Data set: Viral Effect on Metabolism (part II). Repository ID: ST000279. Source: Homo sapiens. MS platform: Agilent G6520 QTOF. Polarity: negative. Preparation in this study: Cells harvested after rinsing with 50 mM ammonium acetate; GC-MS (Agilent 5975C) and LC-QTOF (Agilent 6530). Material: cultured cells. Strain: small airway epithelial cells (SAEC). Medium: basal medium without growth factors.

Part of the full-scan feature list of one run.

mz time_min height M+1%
982.995 10.78 2.3e4 19
167.080 10.78 1.2e4 10
333.065 10.78 9.9e3 -
996.012 10.78 6.7e3 -
980.017 10.80 3.5e5 -
145.098 10.82 1.5e5 -
313.185 10.82 1.7e4 17
185.091 10.82 1.4e4 -
357.027 10.82 9.4e3 -
291.057 10.82 8.0e3 -
353.178 10.82 4.7e3 -
228.104 10.82 4.5e3 -
267.093 10.85 1.2e4 14
181.008 10.85 1.0e4 -
373.056 10.85 4.9e3 -
352.944 10.88 6.7e3 -
263.067 10.88 5.9e3 -
285.047 10.88 4.5e3 -
246.981 10.93 2.0e4 -
400.867 10.93 6.1e3 -
397.020 10.93 5.3e3 -
286.973 10.95 8.5e3 -
462.990 10.95 5.7e3 -
270.942 10.97 7.7e3 -
294.903 10.98 9.7e3 -
228.932 11.00 6.8e3 -
310.933 11.02 4.4e3 -
188.939 11.03 2.1e4 -
198.965 11.03 6.0e3 -
334.896 11.05 5.0e3 -
204.970 11.12 8.5e3 -
357.170 11.20 6.5e3 -
291.056 11.35 4.8e3 -
176.984 11.50 1.8e4 9
156.990 11.92 4.6e3 -
135.030 11.98 5.2e3 -
151.027 12.27 5.3e3 -
195.051 12.41 5.3e3 -
248.973 12.46 1.1e4 -
489.283 12.48 4.6e3 35
487.282 12.51 6.5e3 -
247.043 12.55 1.3e4 -
249.034 12.55 5.5e3 -
116.965 12.60 5.8e3 -
228.932 12.65 4.6e3 -
204.913 12.70 1.3e4 -
459.310 12.73 4.3e3 -
188.939 12.78 1.7e4 -
253.020 12.91 4.4e3 -
132.030 13.05 1.6e4 -
154.012 13.05 7.1e3 -
146.046 13.15 4.2e5 6
315.080 13.15 6.0e4 12
337.062 13.15 2.6e4 13
359.044 13.15 1.6e4 14
353.035 13.15 1.3e4 -
375.017 13.15 1.0e4 14
528.078 13.15 4.5e3 25
168.028 13.16 7.4e4 6
128.035 13.16 4.6e4 8
184.002 13.16 1.5e4 -
331.054 13.16 1.2e4 16
831.136 13.16 5.0e3 34
102.056 13.16 4.5e3 -
540.052 13.18 2.0e4 19
662.100 13.18 1.6e4 27
273.992 13.18 6.1e3 -
223.994 13.18 5.6e3 -
562.034 13.18 5.5e3 21
208.020 13.20 1.1e4 -
289.965 13.20 4.6e3 -
160.062 13.28 4.9e3 -
638.951 13.65 4.4e3 18
588.955 13.68 4.4e3 -
188.939 13.73 1.1e4 -
138.942 13.75 7.4e3 -
204.913 13.80 9.4e3 -
122.968 13.81 1.3e4 -
487.281 13.90 4.8e3 -
275.120 13.93 6.5e3 13
416.269 13.96 7.2e3 -
459.310 14.01 4.9e3 -
274.104 14.03 1.1e4 -
982.994 14.33 2.8e4 21
966.998 14.33 1.6e4 19
1033.988 14.33 9.2e3 18
1040.039 14.33 8.6e3 26
955.973 14.33 6.9e3 -
996.011 14.33 6.1e3 30
1176.235 14.33 6.0e3 46
982.018 14.35 1.4e4 -
253.021 14.48 6.2e3 -
447.273 14.55 4.9e3 -
306.077 14.71 3.2e5 13
328.058 14.71 6.2e4 14
272.088 14.71 1.4e4 15
635.140 14.71 8.7e3 31
366.014 14.71 7.0e3 19
657.122 14.71 5.0e3 31
344.031 14.73 1.4e4 15
350.040 14.73 1.4e4 15
345.079 15.00 3.7e4 15
172.037 15.00 3.4e4 16
367.061 15.00 1.7e4 14
173.034 15.00 5.1e3 -
285.046 15.16 5.6e3 -
260.108 15.18 5.7e3 -
338.085 15.20 1.3e4 20
329.030 15.31 1.2e4 13
188.056 15.40 7.2e3 -
161.046 15.48 1.2e4 8
238.979 15.51 5.8e3 -
147.030 15.53 1.1e4 -
353.048 15.55 1.0e4 27
133.014 15.60 8.8e4 5
115.004 15.61 2.1e4 5
190.018 15.66 5.8e3 -
112.041 15.68 1.6e4 10
188.980 15.68 7.9e3 -
247.055 15.75 5.0e3 -
606.073 15.78 4.6e4 21
628.055 15.78 1.2e4 20
265.043 15.83 5.0e4 -
96.970 15.86 4.7e3 -
259.022 15.88 1.9e4 9
587.028 15.88 1.3e4 18
565.046 15.90 5.4e4 19
118.942 15.93 5.1e3 -
447.061 16.00 6.7e3 -
425.080 16.01 2.1e4 20
346.055 16.21 1.2e4 14
77.040 16.30 4.2e4 7
165.020 16.31 7.9e5 8
121.030 16.31 6.8e5 8
187.001 16.31 2.3e4 11
353.027 16.31 1.3e4 21
143.012 16.31 4.8e3 -
202.975 16.33 4.7e3 -
611.143 16.83 2.3e4 26
633.124 16.85 6.9e3 31
473.283 17.03 4.4e3 -
247.057 17.31 5.7e3 17
581.368 17.36 7.4e3 -
390.253 17.76 5.1e3 -
197.040 17.91 6.7e4 -
191.020 17.91 3.8e4 8
116.026 17.93 7.8e3 -
579.025 17.98 1.1e4 18
402.010 18.35 5.0e3 -
402.994 18.66 8.1e3 12
448.002 18.76 8.9e3 19
426.021 18.78 5.8e4 14
441.039 18.78 1.5e4 -
302.052 19.26 1.2e4 19
342.044 19.26 7.1e3 17
320.062 19.28 2.0e4 15
338.990 19.38 8.3e3 -
442.016 19.58 8.7e3 15
408.281 19.61 4.8e3 -
481.976 20.20 1.4e4 16
482.960 20.41 2.4e4 12
504.941 20.41 6.2e3 -
426.021 20.60 9.7e3 17
543.941 20.60 6.5e3 -
505.987 20.61 9.3e4 14
527.967 20.61 2.3e4 16
549.948 20.61 4.8e3 17
521.982 21.48 1.8e4 16
543.961 21.50 4.5e3 22
116.963 23.43 6.0e3 -
194.940 23.98 8.3e3 -
258.921 24.33 1.0e4 -
335.901 24.40 4.3e3 -
336.898 24.45 1.6e4 -
396.864 24.51 6.9e3 -
310.902 25.53 5.7e3 -
337.898 25.95 4.3e3 -
233.924 25.98 4.6e3 -
232.925 26.01 2.6e4 -
292.891 26.35 1.2e4 -
155.947 26.48 7.9e3 -
154.948 26.58 6.7e4 -
172.958 26.60 1.1e5 -
174.956 26.60 9.3e3 -
136.937 26.61 1.9e4 -
173.958 26.61 1.2e4 -
156.947 26.65 6.4e3 -
271.031 26.66 6.8e3 20
285.047 26.71 1.3e4 -
318.263 26.78 4.8e3 -
450.313 26.78 4.5e3 -
276.223 26.78 4.3e3 -
315.253 26.80 5.2e3 24
434.298 26.81 1.3e4 -
230.989 26.81 6.1e3 -
591.336 26.81 4.7e3 -
609.352 26.83 5.4e3 45
275.221 26.84 2.8e4 -
390.254 26.84 9.7e3 -
435.286 26.84 6.9e3 -
607.384 26.84 6.7e3 -
473.283 26.84 5.2e3 -
581.369 26.86 1.4e4 39
463.296 26.86 4.5e3 -
433.296 26.88 4.3e4 -
407.281 26.88 2.7e4 29
280.984 26.88 8.9e3 -
416.269 26.88 7.5e3 -
235.183 26.88 6.5e3 -
459.310 26.88 5.9e3 -
599.378 26.88 4.8e3 -
449.290 26.89 7.3e3 -
447.275 26.89 6.7e3 -
330.986 26.91 8.7e3 -
476.335 26.91 6.4e3 -
394.976 26.91 6.0e3 -
461.295 26.93 5.4e3 -
380.976 26.94 5.7e3 -
444.972 26.94 4.4e3 -
265.149 26.99 1.2e5 14
256.237 26.99 6.5e3 -
281.250 27.01 8.8e3 22
255.234 27.06 3.2e4 -
227.203 27.06 5.1e3 21
248.974 27.08 9.5e4 -
293.180 27.08 6.1e4 16
283.265 27.13 2.0e4 -
321.211 27.13 1.5e4 22
253.021 27.18 1.2e4 -
176.046 27.24 2.7e4 -
202.055 27.33 4.3e3 -
175.044 27.48 2.2e5 -
209.070 27.74 5.5e3 -
207.070 27.81 9.5e4 -
325.021 27.88 4.6e3 -
177.043 27.89 1.1e4 -
230.989 28.28 4.5e3 -
193.055 28.33 8.9e3 -
249.026 28.49 6.1e3 -
253.071 28.49 5.8e3 20
982.993 28.56 2.2e4 19
1033.988 28.56 8.8e3 19
120.036 28.56 4.5e3 -
955.972 28.56 4.5e3 21
208.072 28.66 1.4e4 -
249.026 28.71 6.2e3 -
285.099 28.76 1.3e4 -
233.047 28.81 1.1e4 -
247.051 28.88 1.0e4 16
249.029 28.88 6.4e3 13
193.066 28.98 9.9e3 -
172.969 28.99 3.2e4 -
154.958 28.99 1.9e4 -
208.084 28.99 1.4e4 -
247.065 28.99 1.1e4 -
232.937 28.99 6.2e3 -
209.081 28.99 5.4e3 -
325.036 28.99 4.8e3 -
175.054 29.01 2.3e5 11
248.985 29.01 1.2e4 -
283.278 29.01 6.4e3 -
165.031 29.03 4.8e3 -
207.081 29.04 1.1e5 -
233.059 29.04 1.1e4 -
249.025 29.11 6.0e3 -
232.925 29.16 5.4e3 -
121.030 29.29 4.3e3 -
249.024 29.36 6.3e3 -
249.029 29.44 6.3e3 -
230.990 29.51 4.4e3 -
249.027 29.66 6.3e3 16
325.020 29.74 5.1e3 -
249.024 30.53 7.2e3 -
249.025 30.78 6.7e3 -
249.028 30.79 7.0e3 -
249.025 32.34 7.1e3 -
249.029 33.09 7.4e3 -
249.025 33.64 7.3e3 -
